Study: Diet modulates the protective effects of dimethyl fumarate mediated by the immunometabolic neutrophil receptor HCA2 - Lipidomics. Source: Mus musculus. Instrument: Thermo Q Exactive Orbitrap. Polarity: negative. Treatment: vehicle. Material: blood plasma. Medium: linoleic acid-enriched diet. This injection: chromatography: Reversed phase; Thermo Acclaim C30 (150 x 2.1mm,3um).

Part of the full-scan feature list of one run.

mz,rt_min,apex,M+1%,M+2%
872.567,12.12,1.5e5,-,-
740.608,12.12,1.5e5,-,-
1332.521,12.12,1.4e5,59,-
798.648,12.12,1.3e5,-,-
927.574,12.12,1.2e5,-,-
1400.507,12.12,9.4e4,-,-
1186.519,12.12,8.7e4,-,-
1170.528,12.12,8.1e4,-,-
860.546,12.16,4.6e5,58,-
901.585,12.16,2.9e5,48,-
772.634,12.16,2.5e5,-,-
928.534,12.16,2.3e5,-,-
818.633,12.16,1.9e5,-,-
1769.178,12.16,1.7e5,93,56
1702.198,12.16,1.6e5,55,-
996.522,12.16,1.6e5,-,-
1102.542,12.16,1.4e5,-,-
1837.164,12.16,1.2e5,118,68
405.190,12.16,9.0e4,-,-
995.561,12.16,7.2e4,-,-
1974.136,12.16,6.6e4,-,-
1025.560,12.20,6.6e5,55,-
836.545,12.20,5.8e5,54,-
1093.548,12.20,4.0e5,56,-
904.533,12.20,2.6e5,51,-
1161.535,12.20,2.3e5,-,-
836.506,12.20,1.7e5,-,-
730.542,12.20,1.5e5,-,-
756.594,12.20,1.4e5,59,-
1906.155,12.20,1.0e5,84,-
746.572,12.20,6.7e4,-,-
378.154,12.20,6.5e4,-,-
844.551,12.25,7.7e5,48,-
325.185,12.25,6.6e4,-,-
738.511,12.30,7.2e5,-,-
980.584,12.30,6.8e5,52,-
866.631,12.30,6.2e5,57,-
1018.601,12.30,5.2e5,-,-
956.678,12.30,5.1e5,66,-
1048.573,12.30,4.4e5,55,-
834.570,12.30,3.6e5,-,-
786.567,12.30,2.9e5,-,-
1086.588,12.30,2.4e5,-,-
836.583,12.30,1.2e5,-,-
780.593,12.35,5.7e5,50,-
1724.205,12.35,4.7e5,126,-
1762.222,12.35,3.9e5,127,73
1830.206,12.35,2.5e5,-,-
908.639,12.35,2.3e5,-,-
1588.167,12.35,2.2e5,97,-
870.553,12.35,1.4e5,-,-
822.604,12.41,8.7e5,55,-
818.532,12.41,8.4e5,38,-
1563.156,12.41,7.1e5,53,-
1522.900,12.41,6.3e5,63,-
1652.224,12.41,5.7e5,100,63
873.597,12.41,5.2e5,53,-
764.526,12.41,4.8e5,-,-
982.690,12.41,4.5e5,67,-
810.566,12.41,4.0e5,52,-
2281.497,12.41,3.4e5,-,-
797.531,12.41,2.7e5,-,-
1563.057,12.41,2.6e5,-,-
1682.236,12.41,2.2e5,121,-
986.571,12.41,1.7e5,-,-
2686.777,12.41,1.5e5,-,-
1980.855,12.48,1.1e6,111,-
2479.814,12.48,9.5e5,162,-
846.580,12.48,9.4e5,58,53
2015.349,12.48,9.3e5,-,-
1608.544,12.48,8.5e5,150,-
1982.360,12.48,7.4e5,-,-
900.635,12.48,7.0e5,61,-
1921.685,12.48,6.9e5,43,-
2360.474,12.48,6.4e5,155,-
2547.796,12.48,6.3e5,141,-
343.995,12.48,5.7e5,-,-
1643.044,12.48,5.5e5,101,-
2049.843,12.48,4.6e5,-,-
938.612,12.48,4.5e5,68,-
1514.882,12.48,4.4e5,137,-
1482.088,12.48,4.1e5,-,-
2014.347,12.48,3.5e5,-,-
1955.184,12.48,3.5e5,89,-
1955.682,12.48,3.4e5,-,-
1570.547,12.48,3.3e5,-,-
2615.790,12.48,3.2e5,143,-
810.604,12.48,3.2e5,-,-
877.581,12.48,2.5e5,-,-
1677.540,12.48,2.4e5,-,-
2429.458,12.48,2.4e5,88,-
1482.050,12.48,2.3e5,-,-
2083.339,12.48,2.1e5,-,-
1563.555,12.48,1.6e5,-,-
1751.222,12.48,1.4e5,-,-
1043.545,12.48,1.1e5,-,-
1464.895,12.54,9.3e5,66,-
1641.256,12.54,8.8e5,-,-
1872.174,12.54,5.1e5,106,62
1616.865,12.54,2.6e5,70,-
1941.165,12.54,2.5e5,70,-
2684.778,12.54,2.3e5,-,-
1727.197,12.54,2.1e5,65,-
702.547,12.60,6.4e5,45,-
906.622,12.60,4.6e5,-,-
1619.199,12.60,4.4e5,-,-
1709.238,12.60,3.9e5,-,-
1754.188,12.60,1.4e5,-,-
1712.200,12.67,9.1e5,88,-
875.584,12.67,6.1e5,-,-
728.560,12.67,5.3e5,-,-
1780.190,12.67,4.1e5,-,-
1685.234,12.67,3.2e5,-,-
1782.199,12.67,3.1e5,-,-
743.607,12.72,1.0e6,48,-
1617.255,12.72,9.3e5,-,-
1591.239,12.72,8.0e5,98,58
799.602,12.72,6.3e5,-,-
1663.190,12.72,4.8e5,-,-
1550.551,12.72,3.7e5,-,-
1571.543,12.72,3.2e5,-,-
2449.791,12.72,2.4e5,-,-
1660.234,12.72,2.3e5,-,-
1537.547,12.77,1.0e6,213,-
1931.850,12.77,1.0e6,122,-
1932.349,12.77,9.9e5,125,-
1143.744,12.77,9.5e5,130,-
2326.143,12.77,7.8e5,-,-
2326.646,12.77,7.5e5,-,-
849.595,12.77,6.4e5,55,-
2381.801,12.77,5.2e5,145,-
1966.341,12.77,4.7e5,-,-
832.739,12.77,4.6e5,-,-
2501.807,12.77,4.5e5,91,74
2754.439,12.77,4.3e5,-,-
2720.448,12.77,4.1e5,-,-
1019.539,12.77,2.8e5,-,-
2406.825,12.77,2.8e5,-,-
1584.936,12.77,2.5e5,-,-
773.534,12.83,1.0e6,53,-
1634.231,12.83,8.4e5,106,64
267.653,12.83,6.3e5,-,-
267.764,12.83,5.4e5,-,-
1514.151,12.83,4.5e5,-,-
267.541,12.83,4.3e5,56,-
894.620,12.83,3.4e5,47,-
281.249,12.83,3.2e5,-,-
2424.816,12.83,3.0e5,69,-
2398.786,12.83,2.7e5,-,-
756.556,12.83,2.7e5,-,-
2379.829,12.83,2.6e5,-,-
267.644,12.83,2.5e5,-,-
701.511,12.83,2.5e5,-,-
405.306,12.83,2.4e5,-,-
405.055,12.83,2.4e5,47,-
2400.780,12.83,2.0e5,-,-
1680.177,12.83,1.8e5,-,-
2492.792,12.83,1.8e5,-,-
1131.601,12.83,1.7e5,-,-
2489.813,12.83,1.4e5,-,-
1080.789,12.83,1.2e5,-,-
1541.166,12.88,5.9e5,-,-
1610.188,12.88,5.8e5,88,71
794.567,12.88,5.2e5,59,-
962.569,12.88,3.2e5,49,-
1664.234,12.88,3.0e5,102,-
840.574,12.88,2.1e5,-,-
2430.863,12.93,8.4e5,177,-
1556.164,12.93,7.8e5,82,47
914.613,12.93,6.4e5,74,-
971.666,12.93,5.3e5,52,-
1486.903,12.93,3.1e5,83,-
1702.219,12.93,2.7e5,85,63
772.646,12.93,1.9e5,-,-
836.542,12.93,1.7e5,-,-
1750.167,12.93,1.6e5,-,-
978.541,12.99,1.1e6,53,26
2543.784,12.99,8.3e5,133,-
1711.255,12.99,7.6e5,117,67
1766.148,12.99,4.6e5,-,-
1768.147,12.99,3.6e5,-,-
2498.848,12.99,3.4e5,183,-
1251.789,12.99,3.4e5,64,-
836.583,12.99,2.9e5,-,-
2566.841,12.99,2.3e5,131,-
1705.192,12.99,2.2e5,-,-
1679.179,12.99,2.2e5,-,-
1637.200,12.99,2.0e5,124,-
2611.769,13.04,3.7e5,194,-
1779.246,13.04,3.5e5,101,49
438.099,13.04,3.4e5,-,-
1771.214,13.04,1.9e5,-,-
811.573,13.04,1.5e5,-,-
2466.778,13.04,1.3e5,-,-
1824.175,13.09,1.1e6,111,57
908.639,13.09,5.6e5,61,-
1892.161,13.09,4.7e5,114,78
890.568,13.09,3.5e5,51,55
991.635,13.09,3.4e5,51,-
982.598,13.09,2.7e5,-,-
